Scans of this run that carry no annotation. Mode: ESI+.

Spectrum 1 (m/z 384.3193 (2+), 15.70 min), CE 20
- high (>33%): 184.072; 121.102; 340.355
- mid (8-33%): 185.072; 55.053; 262.248; 243.152; 341.355; 124.996; 166.062; 264.266
- low (<8%): 179.451; 51.211; 52.274

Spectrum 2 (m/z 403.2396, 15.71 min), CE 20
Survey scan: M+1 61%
- high (>33%): 403.241; 184.071; 57.033; 313.293; 335.119; 303.211
- mid (8-33%): 265.268; 331.228; 293.207; 157.017; 262.313
- low (<8%): 113.936; 154.066; 200.231

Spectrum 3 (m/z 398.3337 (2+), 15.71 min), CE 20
- high (>33%): 184.071; 45.033; 264.267; 57.069; 124.998; 262.249
- mid (8-33%): 61.038; 189.161; 121.064; 55.053; 82.061; 381.377; 71.085; 73.027

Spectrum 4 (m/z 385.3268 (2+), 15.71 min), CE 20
- high (>33%): 184.071; 264.267; 65.038; 85.099
- mid (8-33%): 96.076; 56.049; 306.141; 60.079; 109.099; 262.256; 369.382; 81.570; 81.827; 138.046

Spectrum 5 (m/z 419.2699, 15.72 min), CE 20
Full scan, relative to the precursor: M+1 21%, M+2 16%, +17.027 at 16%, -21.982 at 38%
- high (>33%): 419.272
- mid (8-33%): 67.054; 81.069; 385.263; 210.959
- low (<8%): 46.061; 96.892; 119.075; 131.958; 138.960; 184.006; 233.751; 246.024; 257.207

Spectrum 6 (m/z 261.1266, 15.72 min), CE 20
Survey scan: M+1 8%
- high (>33%): 261.127; 179.102
- mid (8-33%): 107.083; 143.072
- low (<8%): 54.041; 116.118; 150.062; 185.879; 246.118

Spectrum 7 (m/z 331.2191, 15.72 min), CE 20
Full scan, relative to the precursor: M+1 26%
- high (>33%): 331.220; 61.027
- mid (8-33%): 270.121; 286.153; 314.077; 153.943
- low (<8%): 197.800; 115.008; 292.008; 305.330

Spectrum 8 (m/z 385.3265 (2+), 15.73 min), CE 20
- high (>33%): 184.068; 264.268; 186.077; 86.096; 163.075; 57.069; 262.246; 265.268; 158.103; 352.103; 271.228
- mid (8-33%): 44.048; 325.174; 124.998

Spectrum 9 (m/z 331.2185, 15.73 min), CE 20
- high (>33%): 41.039; 331.219; 80.943; 143.085; 150.038; 111.024
- mid (8-33%): 315.267; 81.916; 121.041; 142.117; 145.830; 202.825; 224.985; 239.174

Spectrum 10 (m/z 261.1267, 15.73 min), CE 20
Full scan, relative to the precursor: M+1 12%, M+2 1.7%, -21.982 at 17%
- high (>33%): 261.128; 136.951; 109.098; 57.068
- mid (8-33%): 233.136; 168.957; 109.110; 93.944; 185.189; 202.920; 236.803

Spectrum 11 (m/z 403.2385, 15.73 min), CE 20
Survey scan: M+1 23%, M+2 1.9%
- high (>33%): 403.239; 184.072
- mid (8-33%): 371.760; 134.092; 331.180; 221.165; 200.867; 342.243
- low (<8%): 185.207; 185.008; 91.908; 152.130; 182.127; 265.260

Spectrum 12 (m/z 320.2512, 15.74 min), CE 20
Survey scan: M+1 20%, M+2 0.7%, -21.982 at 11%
- high (>33%): 147.082; 55.017; 320.251
- mid (8-33%): 104.936; 114.049; 116.890; 131.009; 232.863; 233.103; 252.800; 279.931

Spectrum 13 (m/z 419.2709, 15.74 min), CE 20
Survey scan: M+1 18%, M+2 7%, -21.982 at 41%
- high (>33%): 419.270
- mid (8-33%): 55.054; 184.071; 81.032; 271.017; 155.008; 206.037; 42.042; 285.961
- low (<8%): 298.842; 227.005; 211.087; 364.171; 192.934

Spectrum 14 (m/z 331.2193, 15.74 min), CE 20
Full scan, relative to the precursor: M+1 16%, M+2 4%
- high (>33%): 148.932; 331.217; 181.067; 118.999; 166.935; 144.952
- mid (8-33%): 49.959; 132.915; 180.928; 182.004; 216.853; 258.025; 268.197

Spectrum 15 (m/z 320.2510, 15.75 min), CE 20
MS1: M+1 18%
- high (>33%): 320.252
- mid (8-33%): 45.031
- low (<8%): 312.010; 304.230; 67.013; 75.110; 91.941; 184.151; 237.050

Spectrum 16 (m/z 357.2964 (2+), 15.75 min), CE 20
- high (>33%): 264.265; 184.072; 124.997; 215.164; 83.088; 87.098; 86.093
- mid (8-33%): 85.097; 88.019; 271.245; 48.156; 185.074; 284.290; 87.797

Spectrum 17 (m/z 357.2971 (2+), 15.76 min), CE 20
- high (>33%): 184.072; 264.265; 262.250
- mid (8-33%): 41.046; 55.053; 124.997; 71.069; 285.262; 40.961
- low (<8%): 359.195; 48.680; 52.217; 52.965; 54.718

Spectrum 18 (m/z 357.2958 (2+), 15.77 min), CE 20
- high (>33%): 184.071; 264.264
- mid (8-33%): 116.050; 57.070; 127.003; 58.073; 359.214; 229.969; 171.048; 59.989
- low (<8%): 48.622; 49.270; 75.817; 79.630

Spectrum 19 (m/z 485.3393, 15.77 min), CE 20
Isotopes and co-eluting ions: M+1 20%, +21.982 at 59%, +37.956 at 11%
- high (>33%): 45.032; 165.088
- mid (8-33%): 163.111; 292.228; 89.055; 375.245; 359.199; 133.084; 345.121; 335.254; 245.182; 150.095
- low (<8%): 113.074; 147.868

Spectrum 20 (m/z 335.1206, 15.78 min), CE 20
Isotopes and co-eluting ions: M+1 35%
- high (>33%): 69.031; 142.068; 41.039; 184.073; 59.031
- mid (8-33%): 103.118; 210.166; 263.229; 313.027

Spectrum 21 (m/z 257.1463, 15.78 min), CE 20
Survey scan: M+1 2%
- high (>33%): 67.052; 55.053; 154.977
- mid (8-33%): 74.969; 140.009; 150.845; 158.919; 184.083

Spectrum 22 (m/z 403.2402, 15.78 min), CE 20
- high (>33%): 403.238; 98.982; 71.084; 324.153
- mid (8-33%): 185.057; 205.023; 184.068; 322.137; 283.260; 264.265; 206.040; 71.095; 124.998; 303.151

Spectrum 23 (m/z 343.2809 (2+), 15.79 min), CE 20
- high (>33%): 184.072; 124.997; 264.266; 71.085; 43.054; 45.034; 98.982; 65.953; 53.038; 265.272; 46.041; 41.038; 86.095; 57.076

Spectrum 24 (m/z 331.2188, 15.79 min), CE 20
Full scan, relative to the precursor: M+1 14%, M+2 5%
- high (>33%): 331.220
- mid (8-33%): 291.173
- low (<8%): 90.946; 42.013; 122.894; 152.929; 191.001; 211.048; 225.839; 229.932; 245.123; 289.272

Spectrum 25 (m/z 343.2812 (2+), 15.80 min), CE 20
- high (>33%): 264.264; 184.071; 185.073; 57.069; 124.998
- mid (8-33%): 45.035; 204.103; 265.268; 96.075; 83.085; 447.328; 79.054; 345.205; 68.299

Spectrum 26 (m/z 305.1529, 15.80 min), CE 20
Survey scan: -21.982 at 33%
- high (>33%): 305.152
- low (<8%): 183.925; 191.179; 203.063; 258.161; 260.837

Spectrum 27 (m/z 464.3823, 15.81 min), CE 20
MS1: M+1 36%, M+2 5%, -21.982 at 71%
- high (>33%): 464.382
- mid (8-33%): 148.923; 300.151; 262.908; 156.029
- low (<8%): 204.110; 289.091; 335.144; 92.064; 162.013; 230.824; 425.802

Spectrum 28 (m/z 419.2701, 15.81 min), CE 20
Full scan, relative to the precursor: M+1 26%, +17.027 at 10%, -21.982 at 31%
- high (>33%): 419.271
- mid (8-33%): 155.007; 332.188; 79.054; 67.887; 231.075; 163.021; 232.024; 144.051; 155.067; 184.069; 311.289; 257.132; 293.131

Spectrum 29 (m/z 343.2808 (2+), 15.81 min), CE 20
- high (>33%): 184.071; 45.033; 43.055
- mid (8-33%): 109.099; 231.078; 152.141; 57.069; 71.071; 283.260; 236.235; 264.268; 107.089
- low (<8%): 126.439; 669.578

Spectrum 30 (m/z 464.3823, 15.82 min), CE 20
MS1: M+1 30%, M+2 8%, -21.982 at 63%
- high (>33%): 464.382
- mid (8-33%): 397.875; 235.024
- low (<8%): 293.210; 186.897; 420.280; 377.187; 443.297; 269.225; 356.064; 109.013; 163.151; 232.791; 242.766

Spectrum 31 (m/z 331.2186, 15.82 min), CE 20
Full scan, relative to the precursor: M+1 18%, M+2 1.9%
- high (>33%): 331.220; 71.089
- mid (8-33%): 61.040; 261.217; 59.019; 94.971; 160.038; 190.779; 215.204; 247.288; 269.875; 270.216; 295.288; 318.097

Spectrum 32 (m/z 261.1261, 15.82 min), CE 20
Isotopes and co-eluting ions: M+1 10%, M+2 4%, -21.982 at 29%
- high (>33%): 261.123; 130.075; 73.046
- mid (8-33%): 76.037; 122.071; 150.005; 221.909; 243.761

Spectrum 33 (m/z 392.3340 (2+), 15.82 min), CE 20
- high (>33%): 184.071; 57.069
- mid (8-33%): 262.248; 264.266; 45.032; 55.053; 155.008; 126.978; 43.054; 121.028; 262.298; 237.234; 340.352; 265.270

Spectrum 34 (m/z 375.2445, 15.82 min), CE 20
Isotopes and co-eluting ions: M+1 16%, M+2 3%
- high (>33%): 375.244
- low (<8%): 296.120; 219.078; 250.109; 40.960; 209.851; 237.806; 286.049; 311.011; 329.999

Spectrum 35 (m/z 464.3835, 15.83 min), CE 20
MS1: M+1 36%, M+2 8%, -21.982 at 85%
- high (>33%): 464.383
- mid (8-33%): 205.980; 157.076; 208.104; 377.184
- low (<8%): 215.951; 384.307; 405.087; 435.804; 383.119; 163.145; 402.226; 90.958; 176.961

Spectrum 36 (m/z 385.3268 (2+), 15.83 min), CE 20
- high (>33%): 184.071; 71.084; 57.070; 262.249; 264.267
- mid (8-33%): 45.032; 265.258; 377.754; 187.079; 65.038; 185.067; 236.237; 318.238; 387.124

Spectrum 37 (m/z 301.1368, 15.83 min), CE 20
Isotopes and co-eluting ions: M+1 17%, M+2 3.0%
- high (>33%): 301.137; 143.083; 57.032; 283.087; 182.068
- mid (8-33%): 218.958; 57.958; 65.023; 68.972; 98.860; 189.098; 199.762; 220.007; 226.153

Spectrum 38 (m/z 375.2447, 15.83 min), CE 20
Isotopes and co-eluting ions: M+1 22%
- high (>33%): 375.245
- low (<8%): 314.135; 298.139; 42.067; 212.927; 293.904; 336.287; 363.372; 363.860

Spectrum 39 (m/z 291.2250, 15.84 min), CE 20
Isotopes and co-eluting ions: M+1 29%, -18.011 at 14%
- high (>33%): 44.049; 177.982
- mid (8-33%): 46.918; 79.976; 125.086; 248.771; 254.798

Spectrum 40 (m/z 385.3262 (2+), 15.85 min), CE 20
- high (>33%): 184.070; 57.068; 264.266
- mid (8-33%): 55.054; 376.265; 86.096; 71.084; 185.072; 41.038; 262.248; 67.050; 43.055
- low (<8%): 49.486; 185.242

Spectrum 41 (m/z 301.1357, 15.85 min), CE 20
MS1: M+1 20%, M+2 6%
- high (>33%): 46.037; 45.033; 301.134
- mid (8-33%): 105.882; 107.059; 119.882; 164.961; 267.970

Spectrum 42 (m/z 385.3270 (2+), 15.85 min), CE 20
- high (>33%): 264.265; 184.070; 61.043; 60.043; 98.985
- mid (8-33%): 60.080; 376.430; 135.113; 303.167; 71.070; 387.207; 57.069; 86.095; 237.234

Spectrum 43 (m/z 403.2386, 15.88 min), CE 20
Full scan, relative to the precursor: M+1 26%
- high (>33%): 403.238; 184.072
- mid (8-33%): 43.053; 81.058; 192.951; 322.138; 182.913
- low (<8%): 362.758; 391.185; 86.012; 126.992; 201.181; 203.796; 254.024

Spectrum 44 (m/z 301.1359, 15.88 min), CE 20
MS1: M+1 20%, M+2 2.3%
- high (>33%): 301.135; 245.074; 172.859; 119.001
- mid (8-33%): 258.125; 44.069; 218.072

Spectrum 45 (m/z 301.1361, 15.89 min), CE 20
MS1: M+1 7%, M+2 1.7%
- high (>33%): 301.137; 45.033
- mid (8-33%): 83.048; 283.165
- low (<8%): 62.084; 49.917; 50.062; 111.994; 118.862; 236.126

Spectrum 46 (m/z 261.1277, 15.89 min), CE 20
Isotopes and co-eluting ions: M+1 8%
- high (>33%): 261.126; 62.037
- mid (8-33%): 141.957; 156.872; 164.141; 233.136
- low (<8%): 69.087; 160.990; 173.116; 198.196; 235.743

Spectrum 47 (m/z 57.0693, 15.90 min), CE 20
- high (>33%): 48.986

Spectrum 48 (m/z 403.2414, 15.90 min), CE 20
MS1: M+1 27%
- high (>33%): 403.239
- mid (8-33%): 184.072; 356.232; 209.065; 136.045; 171.040; 55.055; 238.053; 116.946; 148.002; 323.138; 372.746; 185.072; 123.042

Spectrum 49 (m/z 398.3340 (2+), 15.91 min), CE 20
- high (>33%): 184.070
- mid (8-33%): 262.250; 185.076; 264.262; 57.068; 213.581; 55.208; 45.033; 61.039; 43.054; 147.078; 287.156; 125.002; 82.064

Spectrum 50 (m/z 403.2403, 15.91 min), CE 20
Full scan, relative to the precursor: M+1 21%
- high (>33%): 403.240; 124.998; 265.263; 184.070; 334.207; 262.253
- mid (8-33%): 360.870; 89.953; 115.930; 160.946; 267.045; 275.995; 347.983; 378.678

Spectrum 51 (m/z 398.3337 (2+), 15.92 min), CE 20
- high (>33%): 184.071
- mid (8-33%): 57.069; 43.054; 262.251; 264.266; 45.033; 41.045; 43.016; 71.085; 166.057; 338.339; 318.102; 135.116; 165.092

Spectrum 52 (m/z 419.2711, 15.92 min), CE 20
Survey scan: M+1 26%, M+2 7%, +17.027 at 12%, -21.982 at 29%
- high (>33%): 419.271
- low (<8%): 309.962; 341.260; 247.154; 155.011; 114.984; 365.156; 265.836; 62.889; 195.996; 295.845; 298.147; 417.219

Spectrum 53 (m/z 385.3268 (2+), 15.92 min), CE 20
- high (>33%): 184.072; 264.264; 185.073; 262.247; 60.082; 165.088; 44.057; 120.087; 57.070; 45.033; 236.233; 55.056
- mid (8-33%): 387.135; 475.268

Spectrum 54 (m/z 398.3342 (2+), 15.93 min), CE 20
- high (>33%): 45.033; 184.071; 264.264; 43.053
- mid (8-33%): 71.085; 61.040; 86.096; 41.049; 247.206; 55.053; 127.146; 266.277; 318.104; 201.145

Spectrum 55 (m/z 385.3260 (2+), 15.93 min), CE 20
- high (>33%): 184.069; 264.265; 43.057; 93.067; 59.048
- mid (8-33%): 263.252; 285.160; 72.085; 262.248; 124.997; 238.252; 307.173; 186.072; 446.317

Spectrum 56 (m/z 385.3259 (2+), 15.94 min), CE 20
- high (>33%): 184.072; 264.265
- mid (8-33%): 57.071; 324.356; 67.054; 250.250; 263.247; 236.231; 224.673; 264.281; 283.256; 262.249; 445.321; 185.072

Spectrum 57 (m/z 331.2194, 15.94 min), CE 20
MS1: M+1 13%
- high (>33%): 331.224; 312.321; 135.026
- mid (8-33%): 261.141; 82.945; 96.901; 127.918; 243.192; 281.996; 327.739

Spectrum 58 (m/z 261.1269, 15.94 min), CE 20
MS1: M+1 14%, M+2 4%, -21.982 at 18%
- high (>33%): 261.128
- mid (8-33%): 51.937
- low (<8%): 98.985; 238.063

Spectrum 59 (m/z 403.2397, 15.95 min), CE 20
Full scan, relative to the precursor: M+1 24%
- high (>33%): 403.239; 184.072; 58.078; 152.999; 211.790; 265.260
- mid (8-33%): 55.054; 279.287; 223.058; 283.257; 303.142; 324.155; 125.000; 211.923

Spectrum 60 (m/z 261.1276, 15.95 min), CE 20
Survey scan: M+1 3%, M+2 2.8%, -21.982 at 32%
- high (>33%): 261.127; 105.067; 110.079
- mid (8-33%): 130.975; 51.939; 43.055
- low (<8%): 122.972; 171.956; 220.922

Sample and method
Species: Homo sapiens
Mass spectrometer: Bruker TIMS tof MS
This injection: extract: untreated raw urine; material: urine; factor: Metabolite peak Area; chromatography: Reversed phase; Bruker Intensity Solo 1.8 C18-2 (2.1 × 100 mm 1.8 μm 90 Å); sample source: Urine
Study: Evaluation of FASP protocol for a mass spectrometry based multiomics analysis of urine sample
